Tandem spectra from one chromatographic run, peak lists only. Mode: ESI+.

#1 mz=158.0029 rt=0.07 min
55.9349 3.4
78.9971 7.1
84.9597 2.2
97.0076 37.3
106.9919 41.3
114.9715 2.0
125.0025 100.0
128.9506 3.6
135.9453 2.1
146.9612 2.6

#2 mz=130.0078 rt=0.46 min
60.9581 3.6
78.9972 11.1
84.0809 3.0
84.9598 5.6
87.0041 15.4
88.9526 51.5
97.0076 100.0
106.9631 12.2
107.9504 2.2
113.9637 6.1
120.0236 24.1
124.9737 5.5
125.9609 2.7
130.0078 2.9

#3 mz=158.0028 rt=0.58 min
78.9971 7.1
97.0075 38.5
106.9919 41.7
125.0024 100.0
158.0028 2.1

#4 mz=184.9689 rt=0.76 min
84.9598 100.0
102.9702 19.9
113.9636 2.8
116.0020 3.0
117.9797 4.7
120.9807 9.0
125.9861 7.1
126.0549 5.7
134.0122 3.7
143.9967 22.6
153.0551 3.2
162.0074 18.3
174.9848 22.2
184.9693 77.5

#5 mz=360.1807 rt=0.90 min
163.0760 21.1
232.9279 12.6
250.9384 7.1
290.9063 4.5
296.8693 21.7
311.8884 4.1
314.8812 100.0
318.9045 54.7
320.8939 4.7
324.8697 4.5
332.8927 43.5
336.9150 41.5
337.9150 4.6
348.8589 3.8

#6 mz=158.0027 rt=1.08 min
78.9971 7.2
97.0075 37.8
106.9918 42.3
125.0024 100.0
158.0027 2.2

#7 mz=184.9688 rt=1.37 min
84.9598 100.0
102.9702 21.1
113.9637 2.9
117.9797 4.6
120.9808 7.9
125.9861 6.1
126.0549 4.5
134.0124 2.8
143.9967 21.8
153.0547 2.9
156.9744 2.3
162.0074 18.2
174.9849 25.5
184.9693 82.2

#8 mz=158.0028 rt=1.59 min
78.9971 6.9
97.0076 37.9
106.9919 43.3
125.0024 100.0

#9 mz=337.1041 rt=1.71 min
286.9314 8.6
290.8963 71.1
291.8968 11.0
294.9170 4.7
295.9173 14.4
296.9153 13.0
308.9073 59.7
309.9063 6.9
314.8838 11.9
314.9262 19.6
318.9068 13.9
320.8860 5.4
332.8822 4.7
337.1042 100.0

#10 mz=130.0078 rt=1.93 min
60.9581 4.1
78.9971 12.1
84.0808 2.1
84.9597 3.8
87.0041 14.5
88.9526 50.2
97.0076 100.0
102.0219 2.3
106.9631 11.3
113.9637 4.7
120.0236 26.6
124.9737 5.6
130.0079 3.1

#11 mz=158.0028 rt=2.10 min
78.9972 7.6
97.0076 37.3
106.9919 43.9
125.0025 100.0
158.0029 2.0

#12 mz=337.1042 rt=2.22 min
286.9323 16.2
290.8965 56.4
291.8964 11.5
294.9180 6.8
295.9174 14.0
296.9156 19.0
308.9074 53.1
309.9104 7.9
314.8817 9.7
314.9262 35.1
318.9077 10.0
320.8882 4.0
332.8883 5.4
337.1043 100.0

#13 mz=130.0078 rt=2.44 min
60.9581 4.0
77.9990 2.2
78.9972 12.7
84.0809 2.5
84.9598 2.5
87.0041 25.6
88.9526 47.9
96.0093 2.3
97.0076 100.0
106.9631 11.6
113.9636 8.6
120.0236 25.6
124.9736 5.2
130.0080 2.9

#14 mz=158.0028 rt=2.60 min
78.9972 8.7
97.0076 37.7
106.9919 46.9
125.0024 100.0
158.0027 2.2

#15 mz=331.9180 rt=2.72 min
84.9598 5.3
105.0337 12.6
149.0597 100.0
290.8965 14.4
292.9025 3.6
293.8908 5.4
294.8887 2.8
299.8991 5.3
302.8967 12.4
303.8953 6.0
308.9028 5.3
317.9049 3.7
320.8837 15.0
329.8934 9.1

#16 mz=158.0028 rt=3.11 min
78.9971 7.6
97.0076 37.0
106.9919 42.9
125.0024 100.0
158.0029 2.1

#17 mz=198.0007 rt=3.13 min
84.9598 3.9
106.9919 5.3
125.0025 12.3
156.9744 7.2
158.0029 7.0
174.9849 100.0
175.9555 4.3
175.9840 2.0
176.0131 3.6
179.9902 4.2
184.9604 2.1
198.0008 38.9

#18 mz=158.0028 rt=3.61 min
78.9971 6.8
97.0075 37.5
106.9919 41.0
125.0024 100.0

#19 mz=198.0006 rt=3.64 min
84.9597 4.9
97.0076 2.7
106.9918 8.9
125.0024 20.3
156.9742 7.5
158.0028 11.8
174.9848 100.0
175.9553 4.8
176.0128 6.0
179.9901 3.9
184.9604 3.3
198.0007 40.4

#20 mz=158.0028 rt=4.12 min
78.9971 7.0
84.9597 2.1
97.0076 38.7
106.9919 42.7
125.0025 100.0
158.0028 2.1

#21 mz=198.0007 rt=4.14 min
84.9597 7.4
97.0076 4.3
106.9919 13.4
125.0024 34.3
156.9743 7.9
158.0028 16.0
174.9849 100.0
175.9555 5.9
175.9845 2.2
176.0130 9.9
179.9901 4.5
184.9606 4.6
198.0007 42.3

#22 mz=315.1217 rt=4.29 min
84.9598 6.7
105.0335 17.0
149.0598 100.0
150.0628 4.4
204.9329 5.8
214.9176 4.6
232.9281 37.4
250.9388 18.3
286.9076 2.4
291.8952 4.7

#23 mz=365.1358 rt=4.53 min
84.9597 6.1
136.8623 6.0
188.9175 9.3
206.9290 37.1
224.9398 24.8
232.9278 7.5
282.9049 9.8
300.8842 31.2
318.8993 8.8
336.8648 14.6
336.9108 10.1
346.8993 27.6
354.8744 24.6
365.1356 100.0

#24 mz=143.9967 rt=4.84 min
56.9652 9.9
70.0128 13.2
79.0180 83.3
81.0143 2.5
84.9597 100.0
88.0231 38.9
102.9702 20.7
120.0235 5.9
120.9807 6.8
121.9660 13.4
122.0191 7.0
134.0124 2.0

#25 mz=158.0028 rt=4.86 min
78.9971 6.6
84.9597 3.4
90.9766 2.0
97.0076 38.6
102.0913 4.5
106.9919 40.4
125.0024 100.0

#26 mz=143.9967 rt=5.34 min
56.9652 12.0
62.9294 2.2
70.0128 16.5
79.0180 100.0
80.0159 2.1
81.0143 3.5
84.9597 78.6
88.0231 43.0
102.9702 16.3
120.0236 3.2
120.9807 6.6
121.9661 17.3
122.0192 5.7

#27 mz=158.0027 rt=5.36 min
56.9652 2.8
78.9972 6.1
84.9597 5.6
90.9766 4.1
97.0076 36.5
102.0913 5.2
106.9919 38.7
125.0025 100.0
128.0192 3.4

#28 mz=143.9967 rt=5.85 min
56.9652 11.2
62.9294 2.4
70.0128 16.9
79.0180 100.0
80.0159 2.0
81.0143 3.0
84.9597 47.7
88.0231 38.2
102.9702 11.0
120.9807 4.7
121.9660 17.6
122.0191 2.9

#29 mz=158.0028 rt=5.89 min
55.9348 3.5
56.9652 4.4
74.9311 3.1
78.9971 6.2
84.9598 10.3
90.9766 9.7
97.0076 37.6
102.0913 9.8
106.9919 36.8
125.0025 100.0
128.0192 6.6
128.9507 3.1
146.9607 2.1
148.0184 2.1

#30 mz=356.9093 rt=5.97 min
90.9766 100.0
107.0847 2.5
198.1638 2.4
220.9344 61.1
227.7375 2.2
228.1182 2.2
280.8000 2.0
288.9214 21.3
293.1640 2.0
320.8591 2.8
338.8693 3.8

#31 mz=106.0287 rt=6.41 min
56.9652 10.0
64.9276 11.6
64.9550 100.0
74.0077 5.7
83.0129 40.8
84.0148 3.3
84.9599 10.4
92.0180 36.9
93.0202 3.2
95.0494 2.0

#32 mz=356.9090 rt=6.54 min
57.0703 2.3
90.9766 100.0
220.9345 69.5
288.9213 27.8
320.8568 6.7
338.8708 2.2

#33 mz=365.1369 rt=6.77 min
98.1169 6.9
171.1373 11.0
206.9290 18.0
224.9391 17.6
282.9036 27.9
300.8846 42.7
300.9159 10.9
318.9262 9.4
354.8766 16.8
365.1355 100.0

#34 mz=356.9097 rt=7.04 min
90.9766 100.0
220.9129 2.2
220.9348 68.8
288.9219 21.6
320.8597 8.2
338.8710 2.3

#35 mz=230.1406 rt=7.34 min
51.8968 3.5
57.0702 3.8
84.9597 44.7
148.0868 29.7
155.0365 4.0
161.9579 7.9
166.9503 19.5
175.9554 100.0
184.9608 63.7
187.1176 4.6
192.9106 6.2
230.1400 97.3

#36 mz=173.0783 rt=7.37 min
55.9337 1.7
67.0237 1.7
86.0965 5.0
90.9030 2.2
100.0245 20.8
118.0351 9.9
122.0192 20.7
132.0034 8.1
132.9023 8.0
148.9768 3.3
149.9404 10.9
150.0142 37.5
173.0784 100.0

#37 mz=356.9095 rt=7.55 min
90.9766 100.0
184.0736 4.3
220.9347 64.3
288.9216 22.1
320.8592 8.8
338.8704 4.1

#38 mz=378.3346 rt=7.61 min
57.0861 3.3
133.0861 4.6
227.2012 4.8
261.9205 4.0
290.8965 29.7
291.8953 5.2
308.9065 18.7
337.1049 4.5
378.3351 100.0

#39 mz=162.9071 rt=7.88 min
62.9715 2.5
78.9029 2.6
81.8868 3.1
84.9597 7.1
100.0245 5.7
105.0336 100.0
113.9636 14.1
116.0526 2.9

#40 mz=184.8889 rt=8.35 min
84.9598 94.4
102.9705 17.1
113.9641 17.3
114.9566 15.1
115.9638 19.1
116.9719 35.1
117.9797 100.0
121.9664 7.6
126.0551 6.5
139.9877 9.2
143.9968 9.6
161.9705 8.7
162.0077 32.1
184.8889 35.8

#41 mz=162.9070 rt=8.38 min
54.9614 3.5
105.0335 100.0
130.1118 3.7
131.9734 4.9
135.0444 3.4
145.0636 3.8

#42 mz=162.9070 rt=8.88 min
105.0336 100.0
147.9972 7.9
162.9071 25.2

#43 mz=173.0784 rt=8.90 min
60.9085 2.5
86.0967 13.1
116.0786 2.6
130.0610 12.9
158.9553 3.2
173.0783 100.0

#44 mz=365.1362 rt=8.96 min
62.9824 6.7
84.1088 5.2
90.9766 53.3
92.9809 6.2
129.9876 56.0
158.9641 27.5
184.8889 21.7
300.8841 56.8
301.8843 5.9
365.1364 100.0

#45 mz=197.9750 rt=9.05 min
62.9821 100.0
69.0930 4.3
90.9766 7.3
129.9875 88.9

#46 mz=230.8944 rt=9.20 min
90.9767 3.8
94.0935 3.5
131.8423 3.0
148.0870 19.5
149.0713 4.6
184.8891 100.0
189.1129 7.3

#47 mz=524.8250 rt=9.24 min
53.0219 3.1
56.0380 3.6
149.9156 5.5
184.8887 100.0
185.8885 4.4
252.8767 67.1
320.8627 44.8
322.1555 4.3
357.0763 4.6
470.3199 4.8

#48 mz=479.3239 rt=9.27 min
90.9768 13.4
107.9666 10.0
124.9376 33.8
135.9347 6.2
158.9649 10.2
185.0130 6.8
275.2382 6.9
311.1365 10.1
479.3229 100.0

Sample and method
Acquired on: Q Exactive
Study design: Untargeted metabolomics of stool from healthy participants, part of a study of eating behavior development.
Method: C18 RP-UHPLC, Q Exactive, positive mode
Run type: blank
Dataset: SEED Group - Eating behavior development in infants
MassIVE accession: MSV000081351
